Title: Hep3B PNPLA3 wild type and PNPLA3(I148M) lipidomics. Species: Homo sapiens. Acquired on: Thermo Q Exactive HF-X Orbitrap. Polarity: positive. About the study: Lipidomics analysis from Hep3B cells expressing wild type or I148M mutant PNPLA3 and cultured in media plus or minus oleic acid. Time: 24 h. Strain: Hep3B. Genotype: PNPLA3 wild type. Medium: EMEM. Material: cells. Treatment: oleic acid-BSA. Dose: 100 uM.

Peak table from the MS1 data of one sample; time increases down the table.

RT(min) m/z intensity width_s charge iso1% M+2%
8.89 637.6238 1.2e6 25 1 55 13
8.90 352.2454 6.1e5 45 - - -
8.93 821.5318 6.4e6 7 1 45 13
8.93 843.5138 3.3e6 8 1 52 15
8.93 702.5058 2.9e6 14 1 47 -
8.93 712.5262 1.0e6 13 1 41 -
8.93 803.5194 9.7e5 7 1 30 -
8.93 722.5321 6.1e5 12 - - -
8.93 905.5145 5.9e5 6 1 54 -
8.95 697.5248 5.9e6 9 1 42 9
8.95 900.5585 3.9e6 6 1 54 17
8.95 623.5026 2.9e6 6 1 43 13
8.95 750.5642 1.9e6 11 1 50 -
8.95 878.5687 1.8e6 11 1 56 19
8.95 883.5327 1.3e6 6 1 52 17
8.95 865.4958 5.9e5 10 1 60 -
8.95 859.4812 5.8e5 7 - - -
8.96 848.5794 5.8e5 12 1 48 -
9.01 582.5454 1.0e6 6 1 43 -
9.10 657.5921 4.2e6 36 - - -
9.10 639.5821 1.2e6 23 1 49 -
9.10 679.5753 1.2e6 24 1 52 -
9.12 781.5496 8.2e5 16 - - -
9.12 808.5123 7.6e5 9 1 55 -
9.12 674.6197 6.0e5 29 - - -
9.15 776.5778 1.4e6 21 1 46 -
9.15 659.6003 5.7e5 28 1 31 -
9.16 706.4796 2.3e6 7 1 45 13
9.16 800.5187 1.5e6 13 1 60 -
9.17 690.5046 8.9e5 17 - - -
9.19 729.5254 2.5e6 37 - - -
9.19 658.5958 2.0e6 38 - - -
9.19 637.6242 1.0e6 26 1 49 15
9.21 700.4883 5.2e6 12 1 36 -
9.21 683.6081 2.4e6 82 - - -
9.21 764.5439 1.9e6 16 1 53 -
9.21 798.5647 1.3e6 20 1 43 -
9.21 739.5147 8.6e5 10 1 61 21
9.21 696.1565 7.7e5 9 - - -
9.21 707.0238 7.6e5 9 - - -
9.21 747.5166 7.4e5 17 - - -
9.22 814.5583 2.2e6 8 1 47 -
9.22 311.2577 1.4e6 15 - - -
9.24 361.2733 9.1e5 8 1 29 -
9.24 797.5312 6.4e5 7 - - -
9.25 824.5800 1.4e6 15 1 54 -
9.25 758.4725 6.4e5 7 - - -
9.27 728.5215 5.3e6 51 - - -
9.27 684.6113 1.1e6 83 - - -
9.27 595.4717 6.3e5 5 1 32 -
9.27 716.4621 5.5e5 12 1 28 -
9.28 659.5122 1.0e6 17 - - -
9.30 854.5686 5.5e6 11 1 55 -
9.30 781.5331 6.8e5 4 1 51 -
9.30 682.5606 6.8e5 5 - - -
9.30 663.6393 5.9e5 28 - - -
9.33 766.5374 3.1e6 15 1 47 -
9.33 750.5419 8.5e5 12 1 56 -
9.34 840.5736 1.5e6 8 1 53 -
9.34 1010.6618 8.7e5 6 1 47 -
9.34 387.2887 7.1e5 8 1 30 -
9.34 634.4795 6.6e5 15 1 39 -
9.40 883.5329 1.8e6 5 1 54 15
9.40 942.5810 1.2e6 6 1 63 20
9.40 842.5077 7.5e5 11 1 46 30
9.40 1243.7490 6.6e5 6 1 65 -
9.42 826.5349 6.2e6 12 1 47 13
9.42 900.5589 6.2e6 6 1 58 18
9.42 623.5026 4.6e6 5 1 46 14
9.42 790.5571 3.0e6 8 1 50 -
9.42 337.2732 1.9e6 8 1 27 -
9.42 784.4870 1.3e6 7 1 52 13
9.42 905.5162 1.1e6 5 1 43 -
9.42 773.5303 9.7e5 10 1 61 -
9.42 621.4866 8.8e5 7 1 53 -
9.42 848.5883 6.7e5 12 1 65 -
9.43 812.5233 1.2e6 7 1 61 25
9.43 704.5786 1.0e6 22 - - -
9.43 850.5957 8.9e5 12 1 57 -
9.45 874.5566 1.5e6 10 1 43 -
9.46 727.5738 2.8e6 12 1 40 11
9.46 214.4237 5.7e5 11 - - -
9.48 880.5845 2.2e6 12 1 56 20
9.48 748.5536 1.1e6 23 1 55 -
9.48 777.5224 1.1e6 18 - - -
9.49 662.4750 1.1e6 16 1 57 -
9.49 710.0189 8.6e5 8 - - -
9.49 699.0851 7.9e5 7 - - -
9.51 716.5208 1.5e6 43 - - -
9.51 742.4772 1.2e6 20 - - -
9.51 704.4646 7.2e5 8 - - -
9.54 649.5182 6.6e6 6 1 47 13
9.54 909.5475 2.8e6 6 1 55 17
9.54 776.5190 2.1e6 14 - - -
9.54 931.5288 1.4e6 6 1 63 21
9.54 682.4801 9.4e5 7 1 38 -
9.54 631.4897 5.9e5 8 1 44 -
9.57 750.5076 9.4e5 7 1 56 -
9.60 677.5583 2.8e6 14 1 47 -
9.60 566.4180 8.4e5 8 1 42 -
9.60 708.4800 6.0e5 10 - - -
9.62 712.4904 3.5e6 7 1 44 13
9.62 830.4955 9.6e5 9 1 66 -
9.64 700.5263 1.9e6 15 - - -
9.64 608.4642 1.1e6 16 - - -
9.69 856.5106 1.5e6 8 - - -
9.69 924.2687 7.4e5 5 - - -
9.69 925.2680 7.0e5 5 1 73 51
9.69 701.5318 6.5e5 8 - - -
9.71 831.5720 4.7e6 16 - - -
9.71 857.5128 1.4e6 7 1 32 -
9.71 727.5444 6.7e5 18 - - -
9.71 888.4949 5.7e5 9 - - -
9.72 774.5702 1.4e6 22 - - -
9.72 768.4925 1.4e6 13 1 45 -
9.72 818.5079 5.9e5 13 - - -
9.73 802.5348 5.4e6 13 1 61 -
9.73 676.5244 9.0e5 17 - - -
9.73 736.5467 5.8e5 15 - - -
9.75 1040.6723 2.9e6 7 1 53 21
9.75 881.5147 2.8e6 6 1 46 16
9.75 726.5427 2.0e6 15 - - -
9.75 822.5273 1.4e6 12 - - -
9.75 721.5855 1.3e6 13 - - -
9.75 766.5950 9.8e5 13 1 41 -
9.75 897.4806 6.6e5 4 - - -
9.76 788.5218 5.7e6 8 1 49 18
9.76 1244.7823 2.9e6 7 1 90 28
9.76 1249.7380 2.7e6 7 1 80 31
9.78 711.5402 6.9e6 9 1 47 11
9.78 1227.7563 6.4e6 7 1 78 37
9.78 733.5466 5.2e6 21 - - -
9.78 523.4720 6.1e5 8 - - -
9.78 780.4695 5.6e5 12 - - -
9.79 688.4904 2.2e6 21 1 61 -
9.79 597.4874 8.9e5 7 1 56 -
9.79 823.5346 7.5e5 11 - - -
9.81 730.4608 1.4e6 18 1 47 -
9.81 775.5750 7.1e5 22 - - -
9.81 717.5256 7.1e5 16 - - -
9.81 1623.0490 6.5e5 9 - - -
9.81 722.5890 5.8e5 12 - - -
9.82 840.5732 3.3e6 8 1 45 -
9.82 730.4764 1.3e6 19 - - -
9.82 750.5636 8.2e5 13 1 47 45
9.82 826.5938 7.9e5 19 1 68 -
9.84 387.2887 1.0e6 9 - - -
9.84 816.5731 8.7e5 13 1 66 -
9.84 1574.0985 6.4e5 7 1 120 -
9.85 856.5843 4.6e6 17 1 52 24
9.85 1615.0799 1.0e6 7 1 92 -
9.85 724.7962 1.0e6 5 - - -
9.85 736.3477 1.0e6 6 - - -
9.85 620.9674 6.1e5 4 - - -
9.85 684.2941 5.7e5 10 - - -
9.85 725.7892 5.6e5 6 - - -
9.87 852.5587 7.4e6 7 1 50 -
9.87 339.2890 3.3e6 11 1 32 -
9.87 692.5673 2.2e6 12 - - -
9.87 923.4961 1.8e6 8 1 58 -
9.87 848.5437 1.4e6 12 1 74 20
9.87 214.4249 1.1e6 14 - - -
9.87 581.3081 8.2e5 6 - - -
9.87 361.2731 7.9e5 8 - - -
9.87 910.5545 6.9e5 4 - - -
9.87 894.6950 6.8e5 4 - - -
9.87 838.5566 6.8e5 12 1 77 -
9.87 734.5486 6.3e5 16 - - -
9.87 694.8828 5.5e5 12 - - -
9.88 1787.1164 8.1e6 5 1 108 60
9.88 549.4870 3.4e6 11 1 40 -
9.88 1770.0882 2.6e6 5 1 96 52
9.88 1787.6159 8.1e5 4 - - -
9.88 1737.0998 7.9e5 7 1 83 -
9.88 603.2918 6.7e5 5 - - -
9.90 742.5373 1.6e6 34 1 49 -
9.90 1792.0717 1.3e6 5 1 103 56
9.90 878.6212 7.8e5 12 - - -
9.90 958.6000 7.0e5 9 - - -
9.90 1617.0855 6.7e5 8 - - -
9.91 929.5117 1.1e6 9 1 56 -
9.91 809.6814 5.5e5 7 - - -
9.94 282.2788 5.7e5 84 - - -
9.96 806.4966 7.3e5 5 - - -
9.97 928.5905 4.7e6 7 1 66 18
9.97 734.4962 3.4e6 13 1 46 15
9.97 651.5343 3.2e6 5 1 45 13
9.97 719.5700 3.0e6 9 1 48 -
9.97 720.4952 1.7e6 7 1 57 -
9.97 911.5639 1.4e6 6 1 54 -
9.97 814.5354 9.3e5 12 - - -
9.97 933.5446 5.5e5 6 - - -
10.00 723.6012 2.3e6 23 1 55 -
10.02 714.5052 5.3e6 10 1 42 -
10.02 759.5622 1.6e6 35 - - -
10.03 778.5350 5.2e6 33 1 51 -
10.05 878.5742 5.4e6 6 1 43 19
10.06 601.5183 4.6e6 7 1 40 10
10.06 750.5068 4.1e6 7 1 49 -
10.06 832.5105 1.7e6 8 1 45 -
